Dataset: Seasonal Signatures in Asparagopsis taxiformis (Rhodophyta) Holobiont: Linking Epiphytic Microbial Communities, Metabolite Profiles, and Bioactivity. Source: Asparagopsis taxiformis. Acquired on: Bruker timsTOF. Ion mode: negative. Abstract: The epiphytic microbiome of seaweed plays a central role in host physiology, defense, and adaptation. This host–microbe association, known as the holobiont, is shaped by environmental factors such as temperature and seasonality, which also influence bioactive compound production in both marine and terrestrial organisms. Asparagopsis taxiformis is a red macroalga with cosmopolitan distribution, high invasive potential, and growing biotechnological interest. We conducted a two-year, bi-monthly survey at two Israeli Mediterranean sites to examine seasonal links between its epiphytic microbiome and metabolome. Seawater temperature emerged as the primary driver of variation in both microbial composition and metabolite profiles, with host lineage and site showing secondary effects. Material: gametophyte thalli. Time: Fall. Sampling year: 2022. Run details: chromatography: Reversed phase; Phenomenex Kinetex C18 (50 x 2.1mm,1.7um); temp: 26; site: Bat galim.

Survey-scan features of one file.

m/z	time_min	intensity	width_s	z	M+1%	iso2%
307.2647	9.38	1.2e5	8	1	20	-
789.4827	9.38	3.4e4	8	1	47	17
997.4214	9.38	1.9e4	9	1	49	18
839.4982	9.41	5.6e5	8	1	50	17
618.4414	9.41	2.8e4	8	1	35	-
751.4678	9.41	1.7e4	8	-	-	-
172.9105	9.41	7.6e3	8	-	-	-
665.4404	9.41	5.8e3	11	-	-	-
630.4409	9.44	4.3e3	9	-	-	-
269.2491	9.48	2.9e5	8	1	19	2
561.4199	9.48	3.0e4	8	-	-	-
599.5444	9.48	1.0e4	8	1	44	-
454.2736	9.48	7.3e3	34	1	37	-
591.4305	9.51	1.3e5	9	1	34	10
547.4044	9.51	3.7e4	8	1	37	-
1001.3715	9.51	3.4e4	11	1	51	48
479.3746	9.51	1.5e4	6	-	-	-
815.4988	9.51	1.2e4	8	1	45	-
691.4562	9.51	1.2e4	9	1	39	-
598.4513	9.51	7.5e3	8	-	-	-
572.4359	9.51	6.5e3	8	-	-	-
559.4047	9.51	6.1e3	8	-	-	-
949.4214	9.54	2.8e4	7	-	-	-
632.4569	9.54	6.6e3	7	-	-	-
765.4826	9.57	2.5e6	9	1	41	13
588.4669	9.57	8.4e3	7	1	40	-
603.4308	9.57	8.1e3	15	-	-	-
480.9535	9.60	6.2e4	9	1	17	-
658.2778	9.60	3.1e4	11	1	27	-
447.1193	9.60	1.4e4	7	-	-	-
672.2932	9.60	1.1e4	11	1	32	-
470.9689	9.60	7.0e3	11	-	-	-
791.4981	9.63	2.7e5	6	1	46	15
575.4351	9.63	8.0e4	7	1	35	11
841.5132	9.66	8.7e4	8	1	49	16
395.3167	9.66	1.7e4	8	-	-	-
573.4196	9.66	1.7e4	8	1	41	-
600.4671	9.66	1.4e4	9	1	43	-
602.4476	9.66	8.9e3	8	-	-	-
927.3438	9.66	6.7e3	11	1	40	-
509.2619	9.66	5.5e3	122	-	-	-
720.2946	9.66	5.2e3	13	-	-	-
561.4197	9.69	6.3e4	9	1	36	11
242.1764	9.69	2.5e4	13	1	16	-
953.3711	9.69	2.4e4	8	1	48	53
157.1235	9.69	1.6e4	13	-	-	-
295.2646	9.72	1.5e5	15	1	21	2
817.5137	9.72	7.9e3	8	-	-	-
625.5600	9.72	4.8e3	11	1	54	-
605.4459	9.76	2.6e4	8	1	42	-
867.5316	9.76	6.2e3	8	-	-	-
779.4986	9.79	3.5e4	8	1	46	-
616.4622	9.79	2.0e4	9	-	-	-
369.3012	9.82	1.0e4	9	-	-	-
929.3602	9.82	6.1e3	9	1	47	41
614.4828	9.82	5.1e3	11	-	-	-
628.4625	9.82	5.0e3	11	-	-	-
575.4356	9.85	2.1e5	8	1	35	9
482.9687	9.85	1.2e4	21	1	21	-
339.3275	9.88	1.3e4	11	1	25	-
587.4362	9.88	4.4e3	11	1	60	-
877.4097	9.88	4.3e3	7	-	-	-
658.2782	9.91	4.5e4	11	1	29	5
693.4720	9.91	2.6e4	11	1	38	-
672.2940	9.91	1.7e4	11	1	26	-
475.3218	9.91	6.5e3	11	-	-	-
676.2777	9.91	4.8e3	17	1	37	35
283.2648	9.94	2.4e6	7	1	18	2
686.3093	9.94	2.6e5	15	1	29	5
700.3249	9.94	7.9e4	15	1	31	5
613.5606	9.94	5.7e4	9	1	43	12
312.2913	9.94	1.9e4	19	-	-	-
521.3277	9.94	1.3e4	9	1	40	14
516.2888	9.94	1.3e4	15	1	35	-
640.3038	9.94	1.1e4	13	1	33	-
757.6568	9.94	9.1e3	7	1	60	-
496.2823	9.94	6.5e3	13	1	28	-
297.2803	9.94	6.1e3	7	-	-	-
391.0214	9.94	6.0e3	15	-	-	-
476.2767	9.94	5.7e3	15	1	32	-
556.3021	9.94	4.7e3	13	-	-	-
793.5146	9.97	5.9e5	7	1	46	15
819.5305	10.00	3.0e4	6	1	50	-
769.5016	10.00	1.6e4	7	1	47	-
383.3175	10.00	8.2e3	9	-	-	-
480.9537	10.04	1.1e5	9	1	16	-
383.3536	10.04	2.5e4	7	1	28	-
619.4236	10.04	8.6e3	9	1	35	-
656.4939	10.04	8.0e3	7	-	-	-
630.4778	10.04	5.7e3	9	-	-	-
629.4469	10.04	5.3e3	6	-	-	-
741.5168	10.04	4.3e3	11	1	45	-
309.2804	10.07	1.3e5	8	1	21	3
719.4871	10.07	3.8e4	8	1	41	13
777.4798	10.07	1.1e4	6	-	-	-
763.4639	10.07	9.5e3	6	-	-	-
561.4560	10.07	7.7e3	8	-	-	-
134.8948	10.07	5.2e3	60	-	-	-
605.4066	10.07	4.2e3	9	-	-	-
827.4950	10.10	3.2e4	7	1	51	-
813.4797	10.10	2.9e4	7	1	53	-
589.4517	10.10	2.8e4	9	1	36	-
124.9245	10.10	4.7e3	54	-	-	-
813.5362	10.10	4.7e3	7	-	-	-
479.3751	10.10	4.2e3	11	-	-	-
445.3693	10.13	5.4e3	9	-	-	-
633.4407	10.13	4.6e3	7	-	-	-
881.3592	10.13	4.5e3	7	-	-	-
607.4220	10.13	4.3e3	7	-	-	-
507.4056	10.19	8.6e3	7	-	-	-
745.5026	10.19	7.9e3	13	1	48	-
538.4481	10.19	6.4e3	11	1	34	-
575.4720	10.22	1.6e4	7	1	36	-
421.8322	10.22	1.4e4	6	2	53	-
707.4874	10.22	6.3e3	8	1	52	-
643.4623	10.22	6.2e3	11	1	40	-
218.8313	10.22	5.9e3	105	-	-	-
405.2866	10.22	5.9e3	73	1	34	-
672.2938	10.22	5.3e3	15	-	-	-
375.2940	10.25	9.5e4	79	1	30	6
451.2934	10.25	1.2e4	121	1	33	-
603.4673	10.25	9.3e3	13	1	36	-
631.4618	10.25	9.0e3	17	1	39	-
720.2949	10.25	8.2e3	11	1	25	-
670.5091	10.28	3.2e4	9	1	46	14
515.4144	10.28	1.2e4	8	-	-	-
335.2962	10.28	8.1e3	8	-	-	-
573.0169	10.28	4.3e3	8	-	-	-
311.2963	10.31	8.2e4	8	-	-	-
561.4526	10.31	1.6e4	13	1	42	-
829.4159	10.35	4.7e3	8	-	-	-
389.3097	10.38	1.3e5	66	1	29	7
459.3271	10.38	7.9e4	9	1	35	8
367.3585	10.38	4.8e4	17	1	29	4
647.4571	10.38	4.8e3	13	-	-	-
973.4185	10.38	4.3e3	13	1	52	-
329.2888	10.41	7.3e4	45	1	26	6
821.5457	10.41	3.5e4	8	1	47	18
216.8333	10.41	9.6e3	71	-	-	-
505.3328	10.41	8.1e3	15	1	33	-
847.5612	10.41	5.5e3	8	-	-	-
819.3513	10.41	4.9e3	8	-	-	-
657.4778	10.44	4.3e4	9	1	43	12
607.4220	10.44	2.5e4	9	1	42	-
621.4375	10.44	2.0e4	9	1	46	-
683.4936	10.44	2.0e4	8	1	39	16
351.2034	10.44	4.7e3	127	1	31	-
519.3912	10.47	4.0e5	108	1	39	13
686.3093	10.47	1.1e5	15	1	33	7
297.2804	10.47	5.9e4	9	1	21	-
765.4812	10.47	4.4e4	9	1	43	-
700.3248	10.47	3.7e4	13	1	33	6
779.4954	10.47	3.3e4	9	1	48	15
323.2962	10.47	1.6e4	8	1	26	-
755.4514	10.47	5.4e3	8	1	48	-
664.4908	10.47	4.8e3	91	1	45	-
443.8460	10.47	4.5e3	11	2	66	-
815.4952	10.50	1.0e5	8	1	50	15
829.5109	10.50	8.6e4	8	1	57	17
450.2968	10.50	2.0e4	113	-	-	-
805.4668	10.50	1.4e4	8	1	52	39
769.4898	10.50	1.0e4	9	1	50	-
645.4777	10.53	7.9e4	9	1	42	13
931.4567	10.53	1.0e4	9	1	46	-
833.3658	10.53	6.9e3	8	-	-	-
905.4436	10.53	4.5e3	11	1	39	-
671.4936	10.57	5.8e4	9	1	46	13
422.8406	10.57	1.9e4	8	2	57	-
687.4892	10.57	1.1e4	9	1	43	-
619.4221	10.57	1.0e4	11	1	42	-
633.4381	10.57	8.4e3	8	1	45	-
759.5195	10.57	4.2e3	15	1	48	-
668.3191	10.60	1.5e4	11	1	28	-
837.5374	10.60	1.1e4	25	1	56	-
851.5532	10.60	7.8e3	25	1	50	-
564.4639	10.60	5.7e3	9	1	39	-
682.3352	10.60	5.7e3	9	1	31	-
927.3515	10.60	4.1e3	17	1	41	47
791.5323	10.63	5.8e3	23	1	63	-
873.5756	10.63	4.9e3	8	1	50	-
214.8354	10.63	4.8e3	73	-	-	-
365.2855	10.66	2.9e5	11	1	29	4
411.2911	10.66	6.6e4	11	1	29	5
425.3069	10.66	1.6e4	9	1	33	-
720.2961	10.66	6.7e3	17	1	36	-
891.4487	10.66	5.1e3	9	-	-	-
659.4936	10.69	6.4e4	11	1	43	12
579.3581	10.69	3.3e4	109	1	45	20
435.8488	10.69	2.4e4	9	2	58	-
663.4885	10.69	8.8e3	93	-	-	-
841.5115	10.69	7.0e3	8	-	-	-
465.8589	10.69	6.6e3	8	-	-	-
855.5286	10.69	6.0e3	8	-	-	-
872.7029	10.69	5.8e3	6	-	-	-
818.3091	10.69	5.3e3	28	1	37	-
832.3248	10.69	4.6e3	32	1	41	-
617.4830	10.72	8.7e4	87	1	53	22
459.3276	10.72	3.9e4	11	1	39	-
112.9858	10.72	2.5e4	53	-	-	-
326.2709	10.72	1.2e4	9	1	26	-
977.3697	10.72	9.8e3	15	1	53	43
991.3848	10.72	8.0e3	19	1	58	44
547.4225	10.72	7.4e3	105	1	48	20
723.4553	10.72	5.4e3	89	-	-	-
736.2895	10.72	4.6e3	17	-	-	-
525.3110	10.72	4.6e3	108	-	-	-
687.5791	10.76	1.7e5	82	1	52	22
769.5481	10.76	5.3e4	13	1	49	14
449.2949	10.76	5.2e4	111	-	-	-
831.6758	10.76	1.2e4	87	1	68	31
715.6098	10.76	9.5e3	83	1	54	25
172.8432	10.76	6.7e3	67	-	-	-
474.3882	10.79	7.9e4	73	1	30	-
721.5032	10.79	5.2e4	9	1	45	13
654.3037	10.79	4.5e4	9	1	31	7
505.3332	10.79	3.6e4	8	1	34	-
785.6704	10.79	2.6e4	75	1	67	28
162.9827	10.79	1.5e4	8	-	-	-
306.1999	10.79	9.5e3	91	-	-	-
161.1006	10.79	4.9e3	56	-	-	-
747.5190	10.82	6.5e4	9	1	47	13
713.4388	10.82	9.0e3	9	1	41	-
931.4214	10.82	6.4e3	13	1	46	42
925.4189	10.82	4.7e3	8	-	-	-
773.5340	10.85	8.6e4	9	1	44	13
935.4077	10.85	1.6e4	9	1	50	45
457.3119	10.85	1.1e4	8	1	40	-
909.3923	10.85	9.6e3	9	1	35	35
907.4624	10.85	8.7e3	9	1	46	-
905.4629	10.85	7.8e3	11	1	50	-
491.3232	10.85	4.2e3	11	-	-	-
621.4378	10.88	3.3e5	9	1	38	9
336.3277	10.88	9.8e4	8	1	24	-
611.4088	10.88	5.7e4	9	1	38	35
641.5738	10.88	2.5e4	52	-	-	-
802.5241	10.88	2.4e4	8	1	50	-
575.4328	10.88	1.9e4	9	1	38	-
396.3488	10.88	1.5e4	8	-	-	-
288.7789	10.88	4.7e3	38	-	-	-
635.4536	10.91	2.0e5	9	1	40	10
484.3061	10.91	2.9e4	9	1	31	-
875.5927	10.91	2.8e4	8	1	55	19
239.0781	10.91	2.7e4	93	-	-	-
685.5089	10.91	1.9e4	9	1	45	-
857.4983	10.94	2.5e4	8	1	61	42
843.5484	10.94	1.7e4	8	-	-	-
462.3595	10.94	1.6e4	8	-	-	-
857.5627	10.94	1.2e4	8	-	-	-
833.5244	10.94	9.2e3	9	-	-	-
797.5447	10.94	4.8e3	8	-	-	-
718.3155	10.98	6.8e5	16	1	32	6
704.3000	10.98	6.4e5	16	1	31	5
312.2917	10.98	1.7e5	16	1	21	3
533.4068	10.98	1.4e5	61	1	39	13
867.5271	10.98	1.3e5	8	1	55	17
881.5426	10.98	9.7e4	8	1	57	17
694.2711	10.98	8.8e4	16	1	29	35
423.0279	10.98	3.1e4	16	1	11	-
653.4602	10.98	1.5e4	31	1	50	57
409.0122	10.98	1.4e4	16	-	-	-
642.5765	10.98	1.3e4	54	1	37	12
821.5239	10.98	9.8e3	8	-	-	-
860.5034	10.98	9.4e3	13	1	45	28
611.3302	10.98	6.4e3	64	1	51	-
476.3874	10.98	6.3e3	77	-	-	-
824.5280	10.98	5.8e3	18	1	54	-
445.2402	10.98	4.1e3	51	-	-	-
473.3857	11.01	2.1e5	77	-	-	-
509.3625	11.01	1.1e5	34	1	35	44
701.5947	11.01	7.5e4	54	1	51	23
677.5503	11.01	5.4e4	31	1	49	51
533.3528	11.01	4.7e4	57	1	42	17
116.9286	11.01	2.6e4	57	-	-	-
593.3746	11.01	1.9e4	55	1	43	19
551.3633	11.01	1.7e4	65	1	48	22
552.4642	11.01	1.4e4	11	1	39	-
365.1646	11.01	1.3e4	86	1	31	16
598.2760	11.01	9.0e3	16	1	35	-
677.4498	11.01	7.2e3	63	1	62	40
1043.4154	11.01	6.9e3	16	1	52	43
597.3687	11.01	6.2e3	68	-	-	-
821.6468	11.01	5.6e3	33	1	68	61
240.0793	11.01	5.6e3	67	-	-	-
705.5803	11.01	5.1e3	40	1	54	41
457.8616	11.01	4.7e3	9	-	-	-
729.6259	11.01	4.6e3	55	1	61	-
587.3400	11.04	2.4e4	41	1	43	48
741.4803	11.04	2.1e4	7	1	45	-
831.5266	11.04	2.0e4	13	1	49	-
755.4960	11.04	1.5e4	9	1	45	-
411.3847	11.04	1.0e4	7	-	-	-
443.2429	11.04	8.5e3	47	-	-	-
1029.4003	11.04	8.2e3	7	1	60	52
662.3280	11.04	7.7e3	11	1	37	-
731.4453	11.04	5.1e3	9	1	43	-
380.7147	11.07	3.3e4	47	-	-	-
817.5110	11.07	2.6e4	13	1	51	16
648.3123	11.07	1.4e4	11	1	38	-
668.3192	11.07	1.0e4	11	1	35	-
689.5039	11.07	6.8e3	9	-	-	-
807.4824	11.07	6.3e3	13	1	46	36
735.5233	11.07	5.7e3	16	1	54	24
871.4577	11.07	4.9e3	20	1	49	101
311.2963	11.10	2.1e5	9	-	-	-
673.5096	11.10	3.1e4	7	1	47	12
761.5791	11.10	6.5e3	70	1	67	42
761.5347	11.10	5.9e3	9	1	48	-
578.4796	11.10	4.5e3	11	-	-	-
436.8562	11.12	1.3e4	8	2	54	-
767.4954	11.15	3.7e4	7	1	47	16
781.5113	11.15	2.6e4	7	1	47	13
815.5890	11.15	1.6e4	19	1	53	15
841.5329	11.15	1.0e4	7	1	46	-
855.5472	11.15	7.4e3	12	-	-	-
757.4668	11.15	6.6e3	8	1	47	-
585.2241	11.15	6.6e3	14	1	35	-
791.5440	11.15	5.2e3	21	-	-	-
172.9106	11.15	4.6e3	69	-	-	-
337.3117	11.18	7.8e4	7	1	23	-
801.5735	11.18	2.6e4	19	1	48	14
919.4468	11.18	7.8e3	9	1	46	-
965.4485	11.18	5.3e3	9	1	46	-
434.3092	11.21	2.2e4	8	1	25	-
460.3435	11.30	1.6e4	6	1	38	-
353.3433	11.35	5.5e3	12	1	25	-
282.2810	11.37	2.7e4	10	1	20	-
672.2740	11.37	6.3e3	10	1	29	-
686.3096	11.39	1.7e5	11	1	29	5
700.3253	11.39	4.8e4	11	1	33	7
676.2801	11.39	7.4e3	12	1	35	34
516.2886	11.39	5.1e3	12	1	34	-
983.5960	11.56	1.2e4	10	1	56	21
997.6112	11.58	1.6e4	10	1	63	20
937.5900	11.58	6.2e3	11	1	57	-
566.4800	11.62	5.8e3	12	1	38	-
122.9697	11.66	1.0e4	12	-	-	-
376.8570	11.69	5.0e3	12	-	-	-
236.9167	11.71	3.0e4	12	-	-	-
238.9128	11.71	1.4e4	14	-	-	-
237.9160	11.73	4.8e3	11	-	-	-
352.8631	11.98	5.1e3	22	-	-	-
116.9286	12.10	4.7e4	45	-	-	-
546.8260	12.12	5.7e3	28	-	-	-
347.8874	12.14	1.2e4	24	-	-	-
824.7265	12.14	6.6e3	23	-	-	-
188.9396	12.18	3.5e4	48	-	-	-
440.8612	12.18	1.7e4	29	-	-	-
312.9149	12.18	1.2e4	42	-	-	-
506.8332	12.18	1.2e4	29	-	-	-
718.7624	12.18	6.4e3	21	-	-	-
632.7953	12.18	4.3e3	20	-	-	-
408.8563	12.18	4.2e3	29	-	-	-
400.8689	12.20	4.3e4	30	-	-	-
334.8969	12.20	3.2e4	36	-	-	-
100.9858	12.20	1.5e4	41	-	-	-
367.8835	12.20	1.1e4	25	1	20	-
122.9677	12.20	9.1e3	48	-	-	-
665.7811	12.20	4.4e3	21	-	-	-
456.8356	12.20	4.4e3	33	-	-	-
228.9323	12.22	2.5e4	43	-	-	-
144.9756	12.22	1.9e4	42	-	-	-
612.7984	12.22	1.3e4	24	-	-	-
416.8426	12.22	5.8e3	35	-	-	-
206.9503	12.23	1.5e4	45	-	-	-
579.8128	12.23	5.0e3	22	1	47	-
294.9045	12.25	2.5e4	36	1	5	-
117.9288	12.27	5.6e3	44	-	-	-
350.8709	12.28	5.1e3	42	-	-	-
194.9062	12.30	1.5e4	62	-	-	-
162.9603	12.30	4.6e3	54	-	-	-
141.0171	13.24	4.8e3	121	-	-	-
217.0035	13.31	4.1e3	54	-	-	-
394.8517	13.55	5.5e3	42	-	-	-
400.8687	13.64	9.9e3	33	-	-	-
334.8969	13.66	1.3e4	35	-	-	-
312.9147	13.66	6.1e3	35	-	-	-
239.0781	13.72	3.1e4	9	1	18	8
261.0599	13.72	7.2e3	9	-	-	-
221.0673	13.72	5.2e3	9	-	-	-
301.0526	13.72	4.6e3	9	-	-	-
293.1763	13.76	5.6e4	7	1	20	-
236.1058	13.76	1.7e4	6	1	18	-
221.1545	13.76	1.1e4	6	-	-	-
220.1474	13.76	7.8e3	6	-	-	-
315.1583	13.76	5.0e3	6	-	-	-
328.8804	13.81	5.2e3	50	-	-	-
222.9154	13.83	5.6e3	64	-	-	-
440.8610	13.83	4.3e3	30	-	-	-
122.9678	13.87	9.1e3	43	-	-	-
277.1848	13.92	7.0e3	6	-	-	-
235.1220	13.95	1.3e4	5	-	-	-
221.1551	13.95	7.6e3	6	-	-	-
292.1929	13.95	4.7e3	4	-	-	-
291.2009	13.97	4.6e3	6	-	-	-
199.1709	14.32	4.3e3	6	-	-	-
365.1648	14.37	9.3e3	29	1	30	-
306.2000	14.38	4.9e3	33	-	-	-
474.3886	14.42	4.1e3	33	-	-	-
389.3099	14.44	1.1e4	34	1	29	-
718.3159	14.44	4.1e3	39	-	-	-
329.2890	14.45	1.8e4	38	1	26	7
325.3119	14.47	1.0e4	15	1	21	-
473.3859	14.49	1.1e4	30	-	-	-
443.2429	14.49	8.3e3	30	1	35	-
467.2875	14.49	4.9e3	37	-	-	-
407.2661	14.50	2.4e4	38	1	30	-
305.1981	14.50	2.0e4	33	-	-	-
533.4071	14.50	4.5e3	32	-	-	-
445.2405	14.57	4.5e3	28	-	-	-
509.3627	14.61	5.0e3	28	-	-	-
205.1602	14.64	4.1e4	7	1	15	-
227.2022	14.75	1.9e4	7	1	13	-
